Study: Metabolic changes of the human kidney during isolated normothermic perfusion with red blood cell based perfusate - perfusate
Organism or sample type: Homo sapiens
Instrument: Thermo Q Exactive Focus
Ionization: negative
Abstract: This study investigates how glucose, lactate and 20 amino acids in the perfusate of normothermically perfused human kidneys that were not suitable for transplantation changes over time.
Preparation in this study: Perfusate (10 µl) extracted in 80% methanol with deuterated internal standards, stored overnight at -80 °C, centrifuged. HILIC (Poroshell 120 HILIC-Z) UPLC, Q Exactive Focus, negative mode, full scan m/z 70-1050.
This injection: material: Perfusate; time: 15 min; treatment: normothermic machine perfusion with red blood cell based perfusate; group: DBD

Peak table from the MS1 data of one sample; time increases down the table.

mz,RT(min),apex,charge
135.029,9.67,8.1e4,-
119.000,9.69,4.7e4,-
135.029,9.69,1.0e5,-
216.853,9.74,5.2e4,-
346.992,9.75,2.1e5,-
119.070,9.77,4.4e4,-
135.030,9.78,1.6e5,-
101.981,9.78,4.8e4,-
158.989,9.78,3.8e4,-
140.971,9.79,3.5e4,-
119.947,9.81,3.3e4,-
157.976,9.81,4.6e4,-
173.957,9.81,3.6e4,-
173.072,9.82,4.9e4,-
143.991,9.83,4.5e4,-
213.012,9.83,4.5e4,-
231.023,9.83,2.4e5,-
135.030,9.84,1.8e5,-
154.947,9.84,4.6e4,-
232.979,9.85,6.9e4,-
160.061,9.87,6.4e4,-
220.971,9.88,5.6e4,-
223.020,9.89,1.4e5,-
428.102,9.90,1.5e5,-
450.084,9.92,5.0e4,-
181.009,9.95,7.4e4,-
119.069,9.95,4.7e4,-
143.021,9.98,1.1e5,-
149.045,9.98,9.0e4,-
189.997,9.98,5.2e4,-
222.134,9.99,1.5e5,-
118.999,9.99,4.6e4,-
140.986,10.03,6.3e4,-
287.081,10.03,8.3e4,-
187.072,10.04,1.0e5,-
140.986,10.06,5.5e4,-
145.098,10.08,1.2e5,-
201.025,10.08,7.4e4,-
225.061,10.08,3.8e4,-
116.035,10.08,6.0e4,-
180.059,10.10,8.4e4,-
123.989,10.10,7.3e4,-
215.032,10.10,3.1e5,1
236.971,10.10,1.7e5,-
135.045,10.10,4.6e4,-
217.029,10.13,1.1e5,-
217.003,10.13,1.0e5,-
326.109,10.13,3.7e4,-
278.981,10.17,5.2e4,-
105.019,10.21,3.0e5,-
140.986,10.21,5.5e4,-
135.030,10.22,2.7e5,-
119.000,10.22,5.0e4,-
171.066,10.23,1.7e5,-
368.081,10.25,1.7e5,-
287.081,10.25,1.2e5,-
308.060,10.28,5.1e4,-
135.030,10.30,3.0e5,-
154.965,10.30,2.1e5,-
96.986,10.32,4.7e4,-
130.051,10.33,5.1e4,-
135.030,10.35,3.0e5,-
119.069,10.37,5.1e4,-
184.028,10.37,4.5e4,-
128.035,10.39,2.5e5,-
158.046,10.39,1.1e5,-
201.113,10.39,3.9e4,-
364.019,10.39,4.0e4,-
170.043,10.42,1.1e5,-
118.927,10.43,3.4e4,-
203.028,10.44,8.0e4,-
375.126,10.44,6.6e4,-
304.078,10.44,6.0e4,-
308.098,10.44,3.2e4,-
191.056,10.44,7.8e4,-
96.986,10.44,3.9e4,-
195.905,10.45,2.0e5,1
216.853,10.45,9.5e4,-
187.965,10.45,9.0e4,-
132.923,10.45,7.3e4,-
143.915,10.45,6.2e4,-
116.921,10.45,3.2e4,-
89.044,10.46,7.9e4,-
192.911,10.46,6.1e4,-
196.902,10.46,4.8e4,-
122.033,10.46,4.4e4,-
193.035,10.46,1.7e5,1
151.026,10.47,1.4e5,-
100.985,10.47,4.0e4,-
135.030,10.48,2.6e5,-
144.030,10.48,5.3e4,-
173.093,10.49,3.5e4,-
304.052,10.50,3.3e4,-
118.927,10.51,3.5e4,-
370.060,10.51,8.3e4,-
135.030,10.52,2.5e5,-
166.022,10.52,2.5e5,1
85.029,10.54,1.1e5,-
122.033,10.54,4.2e4,-
119.070,10.56,5.0e4,-
151.040,10.56,4.1e4,-
417.148,10.59,4.0e4,-
130.062,10.59,2.3e5,-
615.174,10.59,4.4e4,-
217.108,10.60,6.7e4,-
142.996,10.60,5.9e4,-
231.087,10.61,4.2e4,-
98.972,10.61,6.9e4,-
217.032,10.62,3.2e4,-
555.153,10.62,8.2e4,-
142.979,10.63,5.3e4,-
217.071,10.63,3.7e4,-
235.953,10.64,1.2e5,-
482.136,10.64,6.7e4,1
233.103,10.65,4.4e4,-
404.104,10.66,7.1e4,-
143.035,10.66,6.4e4,-
284.919,10.66,5.5e4,-
99.006,10.66,2.4e5,-
280.028,10.66,7.6e4,-
173.045,10.66,6.7e4,-
237.949,10.66,4.6e4,-
300.025,10.67,3.8e4,-
202.945,10.67,3.4e4,-
298.028,10.67,1.4e5,-
277.054,10.67,5.1e4,-
249.986,10.67,3.3e4,-
395.012,10.68,1.8e5,1
388.041,10.68,8.6e4,-
377.001,10.68,6.3e4,-
385.114,10.68,4.5e4,-
394.016,10.68,4.4e4,-
159.077,10.68,3.8e4,-
263.113,10.69,6.5e4,-
152.986,10.69,6.2e4,-
221.047,10.69,5.1e4,-
292.114,10.69,3.9e4,-
249.098,10.69,3.3e4,-
165.040,10.69,2.2e5,-
135.030,10.69,2.0e5,-
203.056,10.69,1.2e5,-
203.092,10.69,3.6e4,-
175.024,10.70,1.3e5,-
241.053,10.70,7.2e4,-
381.052,10.70,6.9e4,-
159.030,10.70,5.8e4,-
233.049,10.70,3.4e4,-
391.033,10.70,3.2e4,-
319.030,10.71,1.1e5,-
189.040,10.71,6.4e4,-
122.032,10.71,3.5e4,-
214.965,10.72,1.5e5,-
161.913,10.72,9.9e4,-
258.046,10.72,4.5e4,-
292.982,10.72,4.2e4,-
188.101,10.72,4.1e4,-
138.970,10.73,1.3e5,-
223.043,10.74,1.8e5,1
221.066,10.74,4.9e4,-
158.993,10.74,3.2e4,-
370.957,10.74,5.4e4,-
233.023,10.74,4.1e4,-
247.039,10.74,3.5e4,-
295.976,10.75,8.3e4,1
195.122,10.75,6.2e4,-
420.099,10.75,5.2e4,-
222.046,10.75,4.7e4,-
369.083,10.75,3.4e4,-
205.035,10.75,1.2e5,-
461.076,10.75,7.2e4,-
335.074,10.75,6.4e4,-
368.959,10.75,5.4e4,-
931.267,10.75,3.2e4,-
74.025,10.76,2.7e5,-
168.980,10.76,6.8e4,-
161.009,10.76,6.4e4,-
123.027,10.76,6.1e4,-
96.986,10.77,3.6e4,-
182.996,10.77,1.2e5,-
393.113,10.77,4.7e4,-
207.014,10.77,4.6e4,-
555.168,10.77,4.0e4,-
554.165,10.79,1.7e5,-
119.001,10.79,4.2e4,-
194.980,10.79,3.6e4,-
216.853,10.80,1.5e5,-
243.049,10.80,9.7e4,-
238.941,10.80,9.0e4,-
194.915,10.80,1.9e5,-
543.104,10.80,3.9e4,-
356.929,10.80,3.7e4,-
85.029,10.81,2.4e5,-
737.193,10.81,1.1e5,-
341.109,10.81,5.3e4,-
497.127,10.81,4.8e4,-
432.147,10.81,3.6e4,-
385.095,10.81,7.5e4,-
131.046,10.82,1.8e5,-
119.000,10.83,5.1e4,-
125.900,10.83,3.6e4,-
173.071,10.83,4.2e4,-
401.129,10.84,9.5e4,-
453.101,10.84,8.8e4,-
533.009,10.84,5.9e4,-
405.101,10.84,2.5e5,-
379.085,10.84,1.6e5,-
127.051,10.84,1.2e5,-
531.011,10.84,5.7e4,-
360.110,10.85,2.1e5,1
724.201,10.85,1.4e5,-
738.196,10.85,3.5e4,-
75.008,10.86,6.3e4,-
75.006,10.86,4.1e4,-
645.190,10.87,1.8e5,1
139.016,10.87,1.7e5,-
74.025,10.87,1.6e5,-
355.088,10.87,5.1e4,-
383.099,10.87,3.3e4,-
105.019,10.87,1.7e5,-
404.106,10.87,7.6e4,-
455.035,10.87,5.4e4,-
173.071,10.87,4.4e4,-
308.995,10.87,3.4e4,-
380.088,10.87,3.2e4,-
217.853,10.88,1.1e5,-
140.986,10.88,5.3e4,-
201.077,10.88,3.2e4,-
725.202,10.89,5.0e4,-
175.013,10.90,1.3e5,-
722.201,10.90,1.3e5,-
131.023,10.90,3.5e4,-
130.022,10.91,1.8e5,-
88.040,10.91,1.5e5,-
220.119,10.91,1.4e5,-
440.109,10.91,7.9e4,-
472.051,10.91,4.4e4,-
75.009,10.91,3.9e4,-
533.067,10.91,8.0e4,-
146.082,10.91,3.5e4,-
216.853,10.92,2.1e5,-
101.024,10.92,1.6e5,-
117.056,10.92,4.5e4,-
96.960,10.92,2.6e5,-
711.105,10.92,5.7e4,-
471.048,10.93,2.4e5,-
369.982,10.93,1.6e5,-
406.104,10.93,4.1e4,-
160.025,10.94,6.0e4,-
371.119,10.94,4.2e4,-
159.077,10.94,1.6e5,-
473.044,10.95,3.4e4,-
728.091,10.95,3.3e4,-
119.069,10.95,5.4e4,-
214.859,10.95,4.0e4,-
635.085,10.96,1.4e5,-
317.039,10.96,7.8e4,-
993.187,10.96,3.7e4,1
707.110,10.96,2.6e5,1
356.927,10.96,5.8e4,-
158.009,10.98,3.6e4,-
132.030,10.98,2.5e5,-
112.937,10.98,2.2e5,-
368.984,10.98,1.4e5,-
216.853,10.99,3.0e5,-
634.087,10.99,1.3e5,-
697.007,10.99,1.2e5,1
433.131,10.99,8.8e4,-
217.854,10.99,8.1e4,-
357.288,10.99,6.3e4,-
182.068,10.99,3.7e4,-
134.054,10.99,3.3e4,-
196.885,10.99,8.6e4,-
636.084,10.99,8.5e4,1
444.176,10.99,8.2e4,-
695.010,10.99,7.4e4,-
696.009,11.00,1.2e5,-
344.005,11.00,1.1e5,-
494.055,11.00,4.6e4,1
302.005,11.00,3.8e4,-
173.499,11.00,2.4e5,2
112.098,11.00,7.1e4,-
175.994,11.00,5.8e4,-
218.067,11.00,5.8e4,-
317.539,11.00,4.9e4,-
138.074,11.00,4.1e4,-
122.032,11.00,3.9e4,-
239.094,11.00,3.5e4,-
115.040,11.01,2.1e5,-
156.087,11.01,1.6e5,-
194.927,11.01,1.5e5,-
96.957,11.01,6.5e4,-
118.999,11.01,5.3e4,-
370.979,11.02,6.3e4,-
179.073,11.02,4.2e4,-
505.100,11.02,5.2e4,-
102.056,11.02,5.1e4,-
282.961,11.02,3.8e4,-
168.027,11.02,3.7e4,-
216.853,11.03,3.0e5,-
353.997,11.03,1.5e5,-
290.005,11.03,3.4e4,-
405.027,11.03,3.3e4,-
155.078,11.03,1.5e5,-
139.080,11.03,9.1e4,-
148.991,11.03,6.1e4,-
188.056,11.04,1.3e5,-
391.045,11.04,1.1e5,-
159.095,11.04,6.1e4,-
445.968,11.05,7.3e4,-
316.540,11.05,7.0e4,-
187.061,11.05,4.6e4,-
678.037,11.05,1.0e5,-
119.070,11.05,5.2e4,-
190.035,11.05,3.5e4,-
189.076,11.06,6.4e4,-
160.935,11.06,7.3e4,-
338.016,11.07,9.9e4,2
487.128,11.07,9.0e4,-
446.965,11.07,5.0e4,-
202.072,11.07,4.5e4,-
174.040,11.07,1.8e5,-
679.035,11.07,7.4e4,-
290.954,11.07,4.7e4,-
343.568,11.07,4.3e4,-
525.087,11.07,3.5e4,-
677.038,11.08,1.5e5,-
444.970,11.08,1.1e5,-
143.071,11.08,7.8e4,-
671.161,11.08,7.5e4,-
290.946,11.08,4.7e4,-
339.014,11.08,4.3e4,-
503.035,11.08,4.2e4,1
661.063,11.08,4.0e4,1
216.853,11.09,2.9e5,-
159.939,11.09,1.1e5,-
476.083,11.09,9.1e4,-
316.052,11.09,9.0e4,-
393.661,11.09,8.5e4,-
649.192,11.09,5.9e4,-
265.148,11.09,4.3e4,-
288.083,11.09,4.3e4,-
356.921,11.09,4.1e4,-
308.552,11.09,3.3e4,-
201.025,11.09,1.7e5,-
122.032,11.09,4.1e4,-
343.066,11.10,1.7e5,-
174.937,11.10,1.5e5,-
643.088,11.10,1.2e5,1
147.066,11.10,1.1e5,-
428.001,11.10,6.8e4,-
335.035,11.10,6.2e4,-
291.211,11.10,4.6e4,-
157.523,11.10,4.0e4,-
147.030,11.11,1.8e5,-
411.019,11.11,1.0e5,-
97.959,11.11,3.6e4,-
486.060,11.11,3.4e4,-
216.070,11.12,1.1e5,-
115.004,11.12,8.9e4,-
291.216,11.12,6.1e4,-
329.189,11.12,6.0e4,-
328.867,11.12,5.4e4,-
178.963,11.12,3.8e4,-
384.045,11.13,2.9e5,1
321.040,11.13,1.3e5,-
159.066,11.13,1.1e5,-
290.950,11.13,6.7e4,-
600.137,11.13,6.5e4,-
328.872,11.13,6.5e4,-
157.021,11.13,3.0e5,-
98.956,11.13,1.8e5,-
273.073,11.13,9.7e4,-
203.103,11.14,4.7e4,-
159.114,11.14,4.5e4,-
158.126,11.14,3.2e4,-
161.045,11.14,2.1e5,-
166.509,11.14,6.0e4,-
187.072,11.14,4.0e4,-
164.510,11.15,1.3e5,-
291.219,11.15,5.3e4,-
92.974,11.15,4.6e4,-
228.004,11.15,4.3e4,-
118.926,11.15,3.2e4,-
165.515,11.15,3.8e4,-
165.009,11.16,1.3e5,-
487.062,11.16,4.3e4,-
299.565,11.16,4.0e4,-
164.066,11.17,4.3e4,-
321.542,11.17,3.9e4,-
114.934,11.18,5.9e4,-
369.060,11.18,3.3e4,-
165.013,11.19,3.1e5,-
272.062,11.19,5.7e4,-
467.992,11.19,5.3e4,-
157.050,11.20,1.3e5,-
186.077,11.20,8.1e4,-
583.173,11.20,5.6e4,-
646.255,11.20,4.8e4,-
77.298,11.20,3.6e4,-
247.093,11.21,1.4e5,-
